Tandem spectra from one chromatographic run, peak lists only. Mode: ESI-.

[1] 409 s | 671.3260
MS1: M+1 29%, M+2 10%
89.0215 -> 5
100.0376 -> 5
119.0315 -> 5
160.0649 -> 5
328.0272 -> 5
346.0416 -> 5
360.0177 -> 5
406.2411 -> 10
450.2178 -> 10
522.0282 -> 5
627.3469 -> 5
655.0555 -> 10
655.0879 -> 10
669.2107 -> 5
671.3206 -> 100

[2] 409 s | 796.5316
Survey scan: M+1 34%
328.0476 -> 4
686.0727 -> 4
686.1169 -> 11
686.3340 -> 4
752.4818 -> 11
752.5165 -> 4
796.5406 -> 100

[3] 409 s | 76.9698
59.9681 -> 100
76.9708 -> 40

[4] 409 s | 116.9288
99.9252 -> 100

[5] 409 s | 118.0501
74.0261 -> 100
99.9224 -> 50
100.9306 -> 100

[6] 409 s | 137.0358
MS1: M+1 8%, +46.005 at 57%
93.0310 -> 100

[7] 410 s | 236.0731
59.0176 -> 100
61.9825 -> 25
61.9902 -> 50
71.0097 -> 25
80.0371 -> 25
80.9131 -> 50
89.0201 -> 25
93.0445 -> 50
110.0700 -> 25
137.0309 -> 25
154.0637 -> 100

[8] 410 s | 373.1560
59.0111 -> 75
109.0390 -> 25
114.0173 -> 50
127.0495 -> 25
130.0590 -> 25
131.0463 -> 25
137.0326 -> 50
154.0602 -> 100
168.0243 -> 25
181.0745 -> 25
182.0420 -> 50
223.0314 -> 25
240.1045 -> 25

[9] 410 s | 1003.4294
686.0908 -> 5
1000.2521 -> 3
1000.3099 -> 3
1003.4277 -> 100

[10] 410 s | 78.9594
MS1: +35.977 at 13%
62.9620 -> 67
78.9596 -> 100

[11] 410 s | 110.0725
76.9684 -> 100

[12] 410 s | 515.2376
59.0154 -> 33
89.0215 -> 33
100.0362 -> 67
114.0548 -> 33
119.0299 -> 33
119.0407 -> 100
128.0350 -> 33
130.0622 -> 33
132.0261 -> 33
160.0595 -> 33
160.0684 -> 33
182.0514 -> 33
200.0644 -> 33
211.1061 -> 33
220.0824 -> 33
294.1365 -> 33
294.1582 -> 67
345.0150 -> 33

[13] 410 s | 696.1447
119.0376 -> 29
132.0278 -> 15
294.1534 -> 15
346.0467 -> 15
349.0696 -> 15
367.0851 -> 15
408.0186 -> 29
429.0448 -> 29
441.2291 -> 15
515.2089 -> 15
515.2281 -> 44
516.1981 -> 15
664.1058 -> 100
664.1348 -> 15
664.1420 -> 29
665.1093 -> 15
693.9268 -> 15

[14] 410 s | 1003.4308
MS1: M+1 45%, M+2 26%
439.2567 -> 14
664.1203 -> 14
696.1013 -> 43
696.1458 -> 94
696.1754 -> 29
696.2792 -> 14
696.3200 -> 29
696.3385 -> 29
696.3942 -> 100
696.4423 -> 29
941.9989 -> 14
943.0601 -> 14
943.4916 -> 14
959.3545 -> 14
1000.2877 -> 14

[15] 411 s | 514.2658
89.0215 -> 33
96.0104 -> 67
100.0404 -> 33
101.0252 -> 33
119.0346 -> 67
172.1106 -> 100
176.0426 -> 33
179.0476 -> 67
187.0853 -> 33
202.0749 -> 67
269.1214 -> 33
299.0757 -> 33
299.0903 -> 67
299.0976 -> 33
345.0255 -> 67
352.1454 -> 33
490.1965 -> 67
490.2151 -> 67

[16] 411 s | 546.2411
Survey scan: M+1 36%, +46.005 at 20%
59.0154 -> 8
100.0390 -> 15
101.0224 -> 8
114.0563 -> 8
119.0315 -> 15
153.0956 -> 8
160.0649 -> 15
192.0728 -> 8
210.0927 -> 15
220.0721 -> 8
281.1424 -> 8
299.0757 -> 8
325.1324 -> 8
325.1501 -> 15
373.0454 -> 8
514.2527 -> 15
515.2474 -> 15
546.2428 -> 100

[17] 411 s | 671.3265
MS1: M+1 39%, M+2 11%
100.0390 -> 5
101.0224 -> 3
119.0315 -> 3
142.0468 -> 3
160.0613 -> 8
252.1687 -> 3
281.1613 -> 3
321.1139 -> 3
406.2468 -> 11
450.2326 -> 11
546.2297 -> 5
586.2703 -> 5
587.2744 -> 3
669.2070 -> 3
671.3242 -> 100

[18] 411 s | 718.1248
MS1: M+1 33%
406.2468 -> 16
450.2416 -> 16
546.2165 -> 8
557.9899 -> 8
627.3223 -> 8
671.2696 -> 8
671.3169 -> 55
671.3387 -> 16
671.3824 -> 16
672.3148 -> 8
686.0800 -> 8
686.0984 -> 8
718.1310 -> 100

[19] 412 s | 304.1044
71.0109 -> 50
88.0366 -> 50
88.0458 -> 100
110.9874 -> 50
115.0022 -> 100
115.0489 -> 50
117.0545 -> 50
127.0496 -> 100
129.0562 -> 50
143.0836 -> 50
168.0790 -> 50
171.0651 -> 50
182.0420 -> 100
186.0872 -> 50
188.0899 -> 50

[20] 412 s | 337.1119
59.0122 -> 16
61.9891 -> 33
78.9572 -> 33
111.0141 -> 16
115.0474 -> 16
128.0287 -> 16
132.0262 -> 16
132.0359 -> 16
136.0360 -> 16
146.0435 -> 16
147.0266 -> 16
154.0602 -> 82
160.0667 -> 33
182.0420 -> 100
185.0574 -> 16
198.9471 -> 16
217.0227 -> 16
221.0508 -> 16

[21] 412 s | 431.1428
113.0322 -> 33
114.0518 -> 33
124.0331 -> 33
131.0367 -> 33
131.0496 -> 67
146.0520 -> 67
154.0602 -> 67
182.0420 -> 67
239.0650 -> 33
311.0913 -> 100
311.1087 -> 33
358.1697 -> 33

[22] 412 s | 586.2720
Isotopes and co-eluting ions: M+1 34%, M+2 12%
89.0202 -> 3
100.0390 -> 5
101.0210 -> 3
114.0533 -> 5
119.0346 -> 5
153.0608 -> 3
160.0649 -> 3
187.0776 -> 3
211.1102 -> 10
321.1768 -> 3
324.0818 -> 5
365.1870 -> 8
387.0645 -> 3
395.1984 -> 3
515.2250 -> 16
515.2505 -> 5
584.4175 -> 3
586.2737 -> 100

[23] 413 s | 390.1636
87.0544 -> 25
100.0334 -> 25
114.0593 -> 25
127.0480 -> 50
130.0526 -> 25
143.0432 -> 25
154.0654 -> 25
174.0404 -> 100
174.0905 -> 25
182.0363 -> 25
208.0244 -> 50
208.0386 -> 50
214.9823 -> 25
215.1472 -> 25
255.1069 -> 75
273.1216 -> 25
330.1351 -> 50
360.1535 -> 50

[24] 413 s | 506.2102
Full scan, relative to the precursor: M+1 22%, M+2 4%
145.0653 -> 10
196.0758 -> 5
225.0484 -> 21
242.0790 -> 24
259.0993 -> 7
267.1082 -> 5
269.0775 -> 5
285.1287 -> 5
286.1023 -> 7
299.1339 -> 5
325.1222 -> 10
342.1058 -> 7
342.1370 -> 85
343.1384 -> 5
386.1610 -> 39
405.1542 -> 5
462.1801 -> 32
506.2067 -> 100

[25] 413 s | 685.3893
325.1425 -> 2
383.2259 -> 5
462.1982 -> 2
546.2230 -> 2
546.2460 -> 2
596.3531 -> 5
655.3467 -> 10
656.3831 -> 2
667.3616 -> 5
683.2415 -> 2
685.3844 -> 100

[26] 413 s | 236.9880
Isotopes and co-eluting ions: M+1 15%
43.0024 -> 100
74.0225 -> 25
87.0086 -> 25
120.9771 -> 75
138.9870 -> 50
138.9969 -> 25

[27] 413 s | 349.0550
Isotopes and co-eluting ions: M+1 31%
59.0154 -> 20
78.9572 -> 40
78.9634 -> 20
87.0073 -> 20
120.9771 -> 20
152.9930 -> 20
171.0044 -> 100
331.0140 -> 20

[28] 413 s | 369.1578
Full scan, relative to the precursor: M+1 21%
74.0080 -> 5
126.0206 -> 5
128.0302 -> 5
134.0455 -> 24
145.0992 -> 24
154.0602 -> 10
155.0472 -> 14
156.0373 -> 5
158.1259 -> 10
184.1067 -> 5
185.0497 -> 5
202.1188 -> 10
215.1472 -> 19
257.1646 -> 10
269.1582 -> 10
283.1367 -> 10
301.1496 -> 100
339.1469 -> 14

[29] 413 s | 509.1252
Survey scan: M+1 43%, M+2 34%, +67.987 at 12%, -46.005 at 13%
89.0241 -> 50
113.0247 -> 100
143.0382 -> 50
161.0477 -> 50
173.0501 -> 50
242.0528 -> 50
263.0634 -> 50
302.0940 -> 50
347.0616 -> 50
358.1696 -> 100
388.1793 -> 50
465.3241 -> 50
509.1321 -> 100

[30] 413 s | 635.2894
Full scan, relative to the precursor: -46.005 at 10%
135.0446 -> 50
346.0546 -> 50
373.0507 -> 50
375.0318 -> 50
382.9976 -> 50
402.9963 -> 50
472.1812 -> 50
491.2267 -> 50
500.0105 -> 50
591.2480 -> 100
591.2685 -> 100
604.0781 -> 100
604.0919 -> 100
605.2701 -> 50

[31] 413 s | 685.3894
375.0454 -> 2
385.2090 -> 2
566.0745 -> 2
591.2548 -> 2
596.3086 -> 2
604.0642 -> 2
635.0355 -> 2
635.2692 -> 4
635.3081 -> 2
637.3391 -> 2
637.3817 -> 2
641.3397 -> 2
655.3682 -> 25
667.3543 -> 4
667.3652 -> 4
667.9824 -> 2
683.2268 -> 4
685.3918 -> 100

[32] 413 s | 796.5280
635.2798 -> 7
655.3682 -> 7
667.3798 -> 7
685.3844 -> 45
685.4323 -> 7
686.3780 -> 7
737.0435 -> 7
752.4969 -> 21
780.3405 -> 7
796.5325 -> 100

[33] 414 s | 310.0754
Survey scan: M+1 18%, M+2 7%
78.9610 -> 30
88.0459 -> 30
93.0474 -> 15
96.9683 -> 15
110.0672 -> 60
115.0083 -> 15
127.0481 -> 15
133.0146 -> 30
137.0360 -> 30
148.0457 -> 15
154.0656 -> 100
155.0561 -> 15
163.1015 -> 15
225.1035 -> 45

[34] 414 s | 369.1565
78.9548 -> 33
134.0441 -> 67
143.0417 -> 33
144.0518 -> 67
154.0674 -> 33
177.0342 -> 67
178.0358 -> 33
180.0381 -> 33
210.1031 -> 67
222.1052 -> 33
240.1026 -> 33
333.1396 -> 33
339.1447 -> 100
351.1445 -> 67
369.1533 -> 100

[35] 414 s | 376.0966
64.9499 -> 5
66.9537 -> 9
74.0262 -> 5
78.9560 -> 9
133.0454 -> 9
144.0468 -> 9
155.0229 -> 14
156.0252 -> 14
175.0152 -> 9
177.0342 -> 9
178.0414 -> 9
181.0048 -> 14
197.9991 -> 9
199.0127 -> 84
200.0210 -> 60
201.0079 -> 9
214.0482 -> 100
230.9853 -> 9

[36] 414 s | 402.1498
78.9573 -> 11
81.0473 -> 11
88.0419 -> 32
89.0203 -> 11
96.9725 -> 11
110.0746 -> 11
116.9300 -> 11
154.0674 -> 53
162.0784 -> 32
167.0406 -> 11
202.9429 -> 11
206.0675 -> 100
225.0972 -> 93

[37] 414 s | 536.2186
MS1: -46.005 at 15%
61.9881 -> 17
131.0449 -> 10
211.0369 -> 28
228.0583 -> 39
245.0837 -> 13
255.0601 -> 10
271.1007 -> 10
272.0849 -> 21
316.1130 -> 10
328.1242 -> 84
372.1561 -> 45
391.1588 -> 10
399.1528 -> 10
402.1651 -> 13
416.1713 -> 35
435.1734 -> 16
448.1663 -> 44
492.1931 -> 100

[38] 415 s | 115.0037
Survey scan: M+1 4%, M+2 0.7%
97.9365 -> 100

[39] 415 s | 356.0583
74.0274 -> 7
99.0577 -> 11
131.0481 -> 4
143.0485 -> 99
144.0518 -> 6
175.0171 -> 10
177.0360 -> 100
178.0339 -> 5
179.0290 -> 4

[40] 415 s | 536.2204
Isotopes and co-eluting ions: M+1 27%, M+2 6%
113.0353 -> 8
171.0414 -> 8
175.0710 -> 11
209.1063 -> 8
211.0369 -> 17
228.0668 -> 23
245.0903 -> 8
272.0942 -> 8
316.1205 -> 8
328.1268 -> 49
372.1507 -> 46
373.1407 -> 8
402.1594 -> 11
416.1713 -> 25
435.1675 -> 8
448.1663 -> 32
492.1838 -> 99
536.2143 -> 100

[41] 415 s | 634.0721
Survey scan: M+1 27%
134.0408 -> 50
143.0468 -> 50
211.0022 -> 75
272.0826 -> 50
305.0100 -> 75
328.0428 -> 100
328.1242 -> 50
346.0471 -> 100
354.1341 -> 50
366.9617 -> 50
372.1480 -> 100
375.0323 -> 75
435.1734 -> 50
448.1752 -> 50
492.1807 -> 100
492.2087 -> 50
498.9999 -> 50
536.2111 -> 100

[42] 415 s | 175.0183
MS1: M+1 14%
43.0218 -> 50
59.0154 -> 100
59.0359 -> 100
88.0379 -> 50

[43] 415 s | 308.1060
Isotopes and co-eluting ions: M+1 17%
59.0133 -> 33
60.0181 -> 16
71.0157 -> 16
86.0218 -> 8
87.0020 -> 8
89.0228 -> 33
98.0630 -> 8
100.0390 -> 41
101.0238 -> 33
101.0436 -> 24
102.0588 -> 33
119.0300 -> 8
128.0366 -> 64
142.0518 -> 8
146.0452 -> 100
154.0603 -> 8
170.0412 -> 8
207.1277 -> 16

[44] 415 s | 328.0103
64.9510 -> 34
74.0068 -> 100
74.0177 -> 17
78.9584 -> 17
86.0205 -> 17
102.0574 -> 17
112.0469 -> 17
128.0334 -> 17
134.0407 -> 17
134.0537 -> 17
137.0326 -> 17
143.0466 -> 68
146.0452 -> 17
151.9832 -> 34
154.0637 -> 51
159.0089 -> 17
177.0359 -> 17

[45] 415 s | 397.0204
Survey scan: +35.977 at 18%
59.0111 -> 12
78.9584 -> 23
99.0535 -> 12
143.0450 -> 12
152.9965 -> 23
155.0262 -> 12
171.0137 -> 46
178.9837 -> 12
180.0681 -> 12
196.9997 -> 35
199.0145 -> 100
213.0152 -> 12
221.0633 -> 23
230.9851 -> 12
273.0358 -> 12
331.1547 -> 12

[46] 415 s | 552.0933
154.0568 -> 28
177.0321 -> 18
198.0207 -> 9
199.0046 -> 9
230.9872 -> 9
375.0374 -> 100
375.9904 -> 9
376.0258 -> 18
376.0394 -> 9
376.0667 -> 9
493.0722 -> 9

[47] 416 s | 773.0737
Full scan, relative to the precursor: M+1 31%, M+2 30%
199.0106 -> 4
199.0224 -> 4
375.0455 -> 100
376.0449 -> 6
597.0261 -> 4
743.3552 -> 4
773.0804 -> 15

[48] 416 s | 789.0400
199.0165 -> 8
373.8654 -> 4
375.0319 -> 100
376.0340 -> 4
391.0195 -> 12
391.1306 -> 12
392.0259 -> 4
690.9579 -> 4
729.0469 -> 4
741.2917 -> 4
743.3629 -> 4
773.0452 -> 4
773.3812 -> 20
773.4203 -> 8
774.0496 -> 4
789.0355 -> 12

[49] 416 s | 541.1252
113.0247 -> 50
162.0282 -> 50
196.0778 -> 50
224.0715 -> 50
226.0826 -> 100
239.0715 -> 50
258.0668 -> 100
320.1352 -> 50
346.1174 -> 50
346.1305 -> 50
378.0912 -> 100
378.1158 -> 50
421.0813 -> 50
421.1044 -> 50
541.1317 -> 100

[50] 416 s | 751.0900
143.0416 -> 4
175.0188 -> 4
177.0340 -> 38
230.9915 -> 4
271.1005 -> 4
353.0531 -> 100
375.0319 -> 37
376.0340 -> 4
574.0526 -> 4
616.8296 -> 4
729.3922 -> 8
751.0986 -> 20

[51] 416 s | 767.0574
177.0321 -> 43
209.0045 -> 9
312.3243 -> 9
353.0584 -> 100
375.0183 -> 17
375.0374 -> 50
375.0564 -> 26
378.0175 -> 9
591.0192 -> 17
749.0283 -> 9
767.0521 -> 91

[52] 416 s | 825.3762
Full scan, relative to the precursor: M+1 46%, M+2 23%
331.0933 -> 3
353.0531 -> 3
375.0319 -> 3
383.1930 -> 3
560.2393 -> 6
560.2659 -> 9
561.2441 -> 3
582.0490 -> 3
604.2371 -> 3
604.2785 -> 14
706.1284 -> 3
767.0171 -> 3
767.0405 -> 3
767.3635 -> 3
781.3497 -> 14
781.3773 -> 11
781.4126 -> 3
825.3658 -> 100

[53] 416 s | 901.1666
154.0568 -> 2
323.0304 -> 4
375.0319 -> 2
503.2647 -> 2
572.0881 -> 2
572.1083 -> 6
604.2751 -> 2
633.9985 -> 2
652.0632 -> 2
679.0024 -> 2
679.0317 -> 4
781.9626 -> 2
803.0219 -> 2
825.3658 -> 8
825.4142 -> 6
825.4586 -> 2
826.3793 -> 2
901.1542 -> 100

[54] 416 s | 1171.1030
353.0610 -> 7
375.0346 -> 7
773.0648 -> 14
774.0613 -> 7
901.1542 -> 54
901.2132 -> 7
901.4199 -> 7
1051.0177 -> 7
1110.9918 -> 14
1111.0527 -> 7
1112.1115 -> 7
1152.9755 -> 14
1171.1003 -> 100

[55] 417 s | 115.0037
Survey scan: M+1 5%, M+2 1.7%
97.9338 -> 100

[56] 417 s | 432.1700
71.0111 -> 33
88.0407 -> 67
96.0064 -> 33
113.0368 -> 33
114.9993 -> 33
115.0084 -> 33
137.0756 -> 33
154.0587 -> 33
155.0492 -> 33
196.1037 -> 67
197.0927 -> 33
199.0109 -> 33
202.1112 -> 33
268.1338 -> 67
312.1137 -> 100
358.1623 -> 67
375.0488 -> 67
388.1828 -> 67

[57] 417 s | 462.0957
78.9586 -> 21
96.9656 -> 14
132.0264 -> 21
150.9751 -> 7
176.0466 -> 7
196.1037 -> 7
241.0094 -> 21
242.0707 -> 7
300.0441 -> 100
307.1071 -> 28
312.1112 -> 7
377.0489 -> 7

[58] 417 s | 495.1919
100.0378 -> 33
119.0332 -> 33
154.0692 -> 33
165.0345 -> 33
165.0490 -> 67
176.0429 -> 33
199.0148 -> 33
244.0840 -> 33
274.1076 -> 100
300.0441 -> 67
331.0580 -> 33
351.0815 -> 33
375.0379 -> 67
408.1386 -> 33
451.1700 -> 33
465.1703 -> 67
495.1875 -> 100

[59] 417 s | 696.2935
88.0433 -> 5
100.0420 -> 2
114.0235 -> 10
154.0587 -> 2
160.0580 -> 2
220.0787 -> 2
254.1209 -> 10
333.1526 -> 2
375.0298 -> 5
375.0597 -> 5
473.7068 -> 5
475.2004 -> 61
476.1934 -> 7
476.2179 -> 10
493.0729 -> 2
495.1719 -> 2
664.1216 -> 5
696.2880 -> 100

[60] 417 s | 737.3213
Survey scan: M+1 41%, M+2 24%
352.1961 -> 3
375.0189 -> 3
475.1882 -> 6
475.2311 -> 3
516.2087 -> 3
516.2343 -> 3
617.2668 -> 6
677.0643 -> 3
693.2805 -> 6
696.1508 -> 6
696.2620 -> 6
696.2769 -> 12
696.3102 -> 6
696.3325 -> 6
696.3955 -> 6
696.4140 -> 6
720.2802 -> 6
737.3233 -> 100

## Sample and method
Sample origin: Homo sapiens
Mass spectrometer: ABI Sciex 6600 TripleTOF
Run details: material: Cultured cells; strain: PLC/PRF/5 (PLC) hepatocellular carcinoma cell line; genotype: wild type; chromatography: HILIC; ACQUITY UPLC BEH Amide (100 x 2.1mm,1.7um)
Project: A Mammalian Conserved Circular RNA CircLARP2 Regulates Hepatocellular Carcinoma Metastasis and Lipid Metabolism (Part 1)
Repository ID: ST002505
